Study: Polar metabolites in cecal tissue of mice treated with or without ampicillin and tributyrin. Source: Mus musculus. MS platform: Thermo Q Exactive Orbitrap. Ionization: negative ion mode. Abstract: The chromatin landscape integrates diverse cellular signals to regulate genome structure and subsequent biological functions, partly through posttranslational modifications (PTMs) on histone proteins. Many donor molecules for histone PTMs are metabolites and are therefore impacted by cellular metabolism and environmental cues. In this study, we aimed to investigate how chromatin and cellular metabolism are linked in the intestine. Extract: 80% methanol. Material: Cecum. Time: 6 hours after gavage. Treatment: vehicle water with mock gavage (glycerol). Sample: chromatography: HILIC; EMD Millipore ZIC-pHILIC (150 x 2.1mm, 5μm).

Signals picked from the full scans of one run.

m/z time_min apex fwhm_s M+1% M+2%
584.357 2.87 7.8e6 9 32 6
564.331 2.87 7.1e6 7 28 -
500.279 2.87 7.0e6 7 27 -
452.278 2.87 6.5e6 9 - -
566.347 2.87 5.8e6 7 31 -
514.284 2.87 4.9e6 7 27 2
478.294 2.87 4.3e6 7 23 -
524.279 2.87 3.5e6 7 37 -
453.285 2.87 3.2e6 9 20 -
580.326 2.87 2.7e6 7 29 -
599.321 2.87 2.6e6 9 30 9
476.278 2.87 2.5e6 7 24 -
582.342 2.87 1.9e6 7 31 -
619.289 2.87 1.2e6 7 32 -
554.346 2.87 1.1e6 7 38 -
595.289 2.87 1.0e6 5 30 -
464.315 2.87 9.5e5 9 23 -
528.310 2.87 9.1e5 7 25 -
508.341 2.87 8.8e5 7 22 -
538.315 2.87 8.7e5 7 28 -
494.325 2.87 8.2e5 9 35 -
571.289 2.87 7.2e5 7 35 -
597.305 2.87 6.7e5 5 29 -
604.326 2.87 6.1e5 9 45 -
498.263 2.87 5.8e5 7 31 -
462.299 2.87 5.3e5 7 30 -
570.342 2.87 5.2e5 9 26 -
438.299 2.87 4.9e5 5 35 -
664.420 2.87 4.8e5 7 - -
451.270 2.87 4.5e5 5 - -
463.284 2.87 4.4e5 9 - -
483.117 2.87 4.3e5 7 - -
487.306 2.87 4.0e5 7 34 -
504.309 2.87 4.0e5 7 - -
506.325 2.87 4.0e5 7 - -
438.271 2.87 3.8e5 9 31 -
608.358 2.87 3.6e5 7 37 -
594.341 2.87 3.6e5 9 34 -
526.315 2.87 3.5e5 5 - -
526.351 2.87 3.4e5 7 34 -
464.277 2.87 3.3e5 7 22 -
466.294 2.87 3.3e5 7 - -
237.124 2.90 2.3e6 9 14 2
149.001 2.90 1.0e6 7 - -
225.017 2.90 3.6e5 7 - -
261.134 2.90 3.5e5 7 - -
407.280 2.90 3.4e5 7 29 -
524.300 2.90 2.6e6 7 26 29
466.330 2.90 8.3e5 9 27 -
494.362 2.90 5.9e5 11 32 -
522.284 2.90 5.0e5 7 31 -
134.047 2.99 3.9e5 88 7 -
128.035 3.02 3.7e5 22 7 -
75.009 3.26 1.5e7 40 3 1
110.036 3.79 4.3e5 22 - -
98.949 3.88 1.0e6 13 - -
100.946 3.88 3.2e5 11 - -
110.036 3.91 7.0e5 61 - -
65.014 3.91 5.9e5 7 - -
107.045 3.91 5.0e5 7 - -
68.014 3.91 3.5e5 26 - -
66.010 3.91 3.4e5 7 - -
121.052 3.91 3.1e5 13 - -
133.052 3.91 3.0e5 30 - -
763.561 3.95 5.1e5 79 - -
112.986 4.00 4.2e6 13 2 -
172.991 4.00 2.2e6 13 7 5
68.996 4.00 6.9e5 11 - -
112.052 4.06 3.4e5 26 - -
857.519 4.28 2.8e6 39 50 -
114.936 4.31 1.0e6 15 2 45
859.534 4.32 2.3e6 39 50 -
188.039 4.34 1.1e6 13 9 5
188.986 4.37 2.9e6 13 6 4
855.503 4.38 3.3e5 41 - -
861.550 4.41 3.4e6 41 50 19
83.025 4.43 2.4e6 79 - -
92.026 4.43 3.7e5 55 - -
116.907 4.46 2.0e6 11 1 98
185.028 4.46 1.0e6 26 8 5
120.901 4.46 6.3e5 11 - -
162.894 4.46 4.0e5 11 - -
160.897 4.46 3.9e5 11 - -
833.519 4.47 3.4e6 35 - -
834.528 4.50 5.5e6 46 66 -
838.561 4.53 1.1e6 46 - -
808.513 4.53 4.2e5 40 - -
837.547 4.59 6.9e5 46 - -
180.034 4.62 7.3e5 11 5 4
810.530 4.62 3.5e6 44 49 -
812.544 4.62 2.4e6 40 - -
839.564 4.62 5.3e5 48 36 13
814.556 4.62 4.3e5 40 35 -
145.087 4.65 3.5e5 13 6 -
786.530 4.65 6.8e6 37 47 -
784.514 4.65 5.6e5 37 - -
813.548 4.68 1.1e6 40 - -
207.012 4.71 2.1e6 11 10 4
61.988 4.71 1.3e6 277 - -
790.551 4.71 6.6e5 40 - -
135.971 4.74 4.9e5 11 - -
129.056 4.74 4.9e5 15 7 -
280.122 4.74 4.5e5 11 14 -
199.007 4.77 7.6e5 9 8 4
115.077 4.80 2.8e6 7 6 -
174.023 4.80 1.5e6 9 - -
137.024 4.80 4.4e5 5 - -
154.087 4.80 3.4e5 11 11 -
568.362 4.81 7.7e6 11 32 6
584.357 4.81 4.9e6 13 30 7
566.347 4.81 1.7e6 11 32 -
580.326 4.81 1.5e6 9 28 -
582.342 4.81 1.1e6 11 35 -
588.331 4.81 4.4e5 11 31 -
498.290 4.81 4.0e5 11 33 -
508.340 4.81 3.1e5 11 28 -
604.326 4.81 3.1e5 11 32 -
237.124 4.83 1.8e6 9 14 -
183.066 4.83 1.6e6 7 9 -
242.176 4.83 9.7e5 7 14 -
121.041 4.83 8.4e5 7 - -
171.012 4.83 7.6e5 7 - -
255.088 4.83 3.8e5 9 23 -
329.233 4.83 3.7e5 7 19 -
181.992 4.83 3.4e5 7 - -
540.331 4.84 2.2e7 7 27 5
556.326 4.84 1.1e7 9 27 6
500.278 4.84 5.3e6 9 29 -
524.278 4.84 2.9e6 9 30 -
564.331 4.84 2.8e6 9 35 -
631.349 4.84 6.6e5 9 38 -
528.310 4.84 5.8e5 9 31 11
526.294 4.84 5.7e5 9 38 -
494.326 4.84 5.6e5 11 30 -
471.312 4.84 5.5e5 9 29 -
487.307 4.84 4.9e5 9 30 -
538.315 4.84 4.5e5 9 20 -
554.346 4.84 4.3e5 9 36 -
757.503 4.84 3.8e5 9 65 -
462.299 4.84 3.7e5 9 25 -
759.520 4.84 3.4e5 9 - -
457.333 4.84 3.0e5 9 25 -
248.080 4.86 2.5e6 7 27 -
129.019 4.86 1.2e6 7 - -
149.061 4.86 1.2e6 7 - -
219.015 4.86 9.3e5 7 - -
391.286 4.86 7.2e5 9 29 -
171.103 4.86 5.2e5 7 - -
131.071 4.86 4.9e5 7 - -
164.035 4.86 4.2e5 7 - -
189.113 4.86 4.1e5 7 - -
187.061 4.86 4.0e5 9 - -
111.009 4.86 3.9e5 9 5 -
480.310 4.87 8.8e6 11 25 4
452.278 4.87 6.1e6 9 24 4
478.294 4.87 3.6e6 7 25 -
514.284 4.87 3.5e6 9 31 4
476.278 4.87 2.2e6 7 25 -
464.315 4.87 8.1e5 9 26 -
497.167 4.87 6.7e5 11 29 -
498.263 4.87 5.4e5 9 23 -
438.299 4.87 4.6e5 7 40 -
451.270 4.87 3.5e5 7 - -
788.545 4.90 5.3e6 37 44 -
466.330 4.90 8.4e5 11 25 4
494.362 4.90 4.8e5 15 31 -
760.515 4.90 4.4e5 29 41 -
619.289 4.90 3.2e5 11 32 -
60.009 4.92 1.6e6 64 - -
101.061 4.92 1.5e6 11 6 -
134.047 4.92 4.9e5 61 5 -
125.036 4.95 4.5e5 15 6 -
106.041 4.98 7.2e6 9 - -
107.036 4.98 1.2e6 9 - -
109.041 4.98 7.6e5 72 - -
82.041 4.98 6.7e5 259 - -
65.014 4.98 6.1e5 7 - -
132.057 4.98 5.0e5 9 - -
91.030 4.98 4.5e5 7 - -
145.052 4.98 4.0e5 9 - -
68.014 4.98 3.8e5 7 - -
65.998 4.98 3.6e5 24 - -
92.026 5.14 3.5e5 19 - -
441.013 5.46 1.0e6 21 15 97
458.003 5.46 5.0e5 25 15 96
599.321 5.49 7.1e5 28 31 8
540.969 5.49 6.4e5 21 17 53
538.972 5.49 4.9e5 21 17 -
445.007 5.49 3.1e5 23 15 11
395.007 5.51 4.9e5 21 12 87
142.958 5.51 3.8e5 26 - -
524.300 5.61 8.6e5 28 29 6
595.289 5.61 3.2e5 21 30 -
166.054 5.67 3.2e5 52 - -
521.006 5.68 5.4e5 21 16 101
571.289 5.68 3.8e5 19 31 6
91.030 5.76 3.5e5 21 - -
124.991 5.80 8.0e5 23 3 5
514.285 5.80 1.7e6 21 30 4
111.020 5.99 8.8e6 17 4 1
87.045 6.02 3.1e6 15 5 -
166.054 6.15 3.5e5 29 - -
92.026 6.21 4.0e5 15 - -
91.030 6.21 3.4e5 11 - -
407.280 6.31 4.2e5 46 - -
453.286 6.35 1.4e6 54 28 -
121.030 6.37 8.8e5 21 8 -
194.013 6.37 3.3e5 33 - -
210.008 6.53 4.3e5 22 - -
128.010 6.80 4.2e5 102 - -
166.054 6.83 4.5e5 49 8 -
133.992 6.86 5.9e5 23 5 5
85.030 7.02 4.6e5 74 - -
212.002 7.18 5.0e5 19 12 5
541.173 7.22 2.4e6 17 24 4
533.187 7.22 8.9e5 13 24 5
540.176 7.22 5.8e5 17 - -
134.047 7.24 1.0e7 19 5 -
266.089 7.24 1.1e6 17 10 -
312.095 7.28 6.2e6 17 12 1
487.199 7.28 9.9e5 15 21 3
137.036 7.37 7.8e5 22 - -
112.052 7.43 4.7e5 196 - -
220.101 7.64 5.5e7 18 10 4
79.957 7.64 6.8e5 18 - -
441.209 7.65 1.1e7 15 21 7
463.192 7.65 3.6e5 27 21 8
662.319 7.65 3.4e5 15 34 14
469.101 7.65 3.1e5 39 17 5
107.036 7.70 1.2e6 30 - -
82.041 7.70 4.6e5 47 - -
110.036 7.70 4.2e5 22 - -
65.014 7.70 4.0e5 9 - -
68.014 7.70 3.4e5 9 - -
134.047 7.80 4.2e5 29 - -
82.954 7.89 6.0e5 11 - -
73.030 7.89 4.5e5 28 5 -
110.976 7.89 3.5e5 12 - -
464.171 7.90 8.2e5 13 21 3
82.954 7.99 7.1e5 15 - -
111.020 8.02 4.6e6 23 4 -
243.062 8.02 3.4e6 17 9 1
289.068 8.02 7.2e5 17 10 -
495.118 8.06 6.5e5 13 19 4
166.054 8.24 4.6e5 85 9 -
87.009 8.27 5.7e5 29 - -
135.031 8.34 4.9e6 17 5 -
115.004 8.43 5.0e5 58 - -
239.077 8.43 3.0e5 19 - -
109.041 8.66 6.1e5 58 - -
166.054 8.66 5.5e5 107 - -
132.057 8.66 4.8e5 33 10 -
110.036 8.66 3.4e5 37 - -
129.019 8.98 1.4e6 171 6 -
191.020 9.01 1.1e6 159 - -
164.072 9.17 2.6e6 15 8 -
170.021 9.17 3.4e5 92 - -
174.099 9.20 1.1e6 17 - -
128.010 9.20 9.5e5 32 - -
102.056 9.20 4.1e5 53 6 -
116.072 9.23 5.6e5 21 6 -
169.098 9.23 5.1e5 23 - -
162.077 9.26 1.3e6 19 7 -
88.041 9.30 5.8e5 98 - -
218.103 9.33 2.0e6 21 9 1
166.018 9.36 3.0e6 21 - -
62.997 9.36 4.7e5 17 - -
130.087 9.42 2.0e6 17 8 -
137.105 9.45 3.9e5 19 - -
107.036 9.55 9.4e5 11 - -
132.057 9.55 4.0e5 13 10 -
145.052 9.55 3.9e5 10 - -
92.026 9.55 3.1e5 13 - -
267.073 9.64 6.9e6 17 11 1
135.031 9.64 7.4e5 17 5 -
103.040 9.64 4.3e5 31 7 -
62.997 9.64 4.1e5 65 - -
535.155 9.65 6.9e5 13 24 4
330.069 9.68 3.3e5 15 12 -
61.988 9.74 2.3e7 44 0 1
254.015 9.80 7.5e5 42 8 2
137.105 9.84 4.0e5 17 - -
107.036 9.87 9.4e5 15 4 -
106.041 9.90 3.8e6 15 5 1
145.052 9.90 4.4e5 12 - -
132.057 9.90 4.0e5 15 - -
487.238 9.91 4.3e5 19 27 3
146.966 9.93 6.7e5 21 - -
178.018 10.03 7.5e5 23 - -
128.035 10.09 4.4e5 190 7 -
462.192 10.10 9.2e5 33 22 3
187.042 10.22 1.1e6 21 7 -
89.025 10.25 6.9e7 27 3 1
256.086 10.25 3.6e5 204 - -
107.036 10.28 6.6e5 37 - -
166.054 10.28 4.2e5 52 - -
243.062 10.48 4.2e5 15 10 -
199.038 10.51 7.0e5 17 6 -
148.044 10.51 6.9e5 17 10 20
154.058 10.54 3.5e5 17 - -
203.083 10.54 3.2e5 17 11 -
151.026 10.67 6.2e6 19 5 -
299.098 11.03 3.6e5 15 11 -
116.072 11.09 8.2e5 17 6 -
114.056 11.09 5.7e5 15 5 -
194.103 11.12 8.6e5 12 6 -
152.002 11.12 8.2e5 23 - -
128.010 11.15 5.5e6 68 3 -
282.084 11.28 3.9e5 16 10 -
128.035 11.54 5.7e6 17 6 1
206.103 11.61 1.1e6 17 8 1
146.082 11.61 6.7e5 17 6 -
155.010 11.61 6.0e5 17 6 -
158.979 11.77 1.4e6 31 12 13
61.988 11.80 2.0e6 131 - -
174.956 11.80 6.9e5 27 4 1
227.067 11.80 6.8e5 210 10 -
273.073 11.80 5.5e5 203 13 -
146.046 11.80 5.3e5 18 7 -
157.037 11.83 7.4e5 21 4 -
124.991 11.96 1.5e6 14 2 4
189.040 11.96 1.0e6 16 8 -
181.072 12.26 3.5e5 27 - -
137.036 12.29 3.6e5 18 7 3
112.986 12.55 1.3e6 103 - -
152.996 12.65 3.8e5 14 - -
187.098 12.81 7.3e5 15 10 -
105.019 12.91 7.8e5 17 4 -
179.056 12.91 6.0e5 40 6 -
559.204 13.01 5.3e5 15 19 5
302.101 13.06 6.3e6 17 10 2
242.080 13.06 2.1e6 17 8 1
644.269 13.07 3.4e5 13 23 6
106.041 13.09 6.8e5 9 6 -
387.165 13.12 4.7e5 13 15 4
88.041 13.19 1.8e7 17 3 -
130.062 13.19 6.9e6 17 4 1
283.114 13.28 4.0e5 17 8 -
106.041 13.31 5.6e5 8 6 -
139.985 13.31 3.5e5 19 - -
198.050 13.35 3.1e5 23 - -
129.019 13.41 1.1e6 79 6 -
147.030 13.41 5.7e5 49 - -
287.052 13.41 5.1e5 13 12 -
118.051 13.44 4.3e6 15 4 1
163.025 13.44 2.0e6 17 6 -
103.004 13.44 1.0e6 17 - -
123.061 13.44 5.7e5 15 - -
101.025 13.44 3.6e5 331 - -
135.030 13.60 1.2e7 17 4 1
78.919 13.60 1.0e6 21 - -
80.917 13.64 1.1e6 21 - -
245.043 13.64 7.3e5 14 8 -
154.062 13.64 6.7e5 27 - -
106.041 13.64 4.6e5 8 - -
75.009 13.64 4.3e5 149 - -
335.050 13.80 7.7e5 12 11 -
170.833 13.80 4.6e5 19 6 58
208.935 13.80 4.5e5 15 - -
168.836 13.80 3.2e5 17 - -
167.021 13.83 1.0e7 14 5 1
96.970 13.83 4.2e6 19 1 39
226.996 13.83 2.2e6 17 7 33
179.056 13.83 5.3e5 19 11 -
99.009 13.83 3.3e5 42 - -
173.009 13.86 5.4e5 21 7 -
134.895 13.86 3.3e5 27 - -
292.036 13.89 1.0e6 10 7 6
145.014 13.89 1.0e6 19 6 -
271.004 13.89 3.3e5 10 - -
466.124 13.90 3.3e5 12 16 3
165.019 13.93 9.8e5 61 - -
749.081 14.00 4.7e5 27 - -
242.034 14.02 6.1e5 17 7 -
874.096 14.03 4.4e5 25 34 -
73.000 14.05 3.0e5 13 - -
624.066 14.06 3.8e5 29 - -
79.957 14.09 1.7e6 19 - -
499.052 14.09 7.7e5 27 12 16
124.007 14.12 1.2e8 19 2 5
249.022 14.12 4.7e6 17 3 8
145.062 14.12 3.0e6 17 6 -
125.007 14.12 1.0e6 17 - -
167.997 14.12 4.3e5 17 - -
106.041 14.15 8.9e5 6 - -
125.004 14.15 3.9e5 19 - -
165.040 14.37 8.6e5 16 5 -
271.004 14.37 3.6e5 12 4 8
74.025 14.44 3.6e5 18 - -
173.009 14.44 3.4e5 21 - -
128.010 14.47 1.0e6 19 - -
131.046 14.47 9.8e5 14 5 -
147.030 14.47 8.8e5 50 - -
407.096 14.47 4.6e5 16 12 -
226.996 14.47 3.4e5 16 9 31
106.041 14.50 7.0e5 8 5 -
540.054 14.67 2.3e6 15 17 4
664.118 14.67 1.2e6 13 25 5
214.049 14.69 4.5e6 17 5 1
195.051 14.69 8.5e5 40 6 -
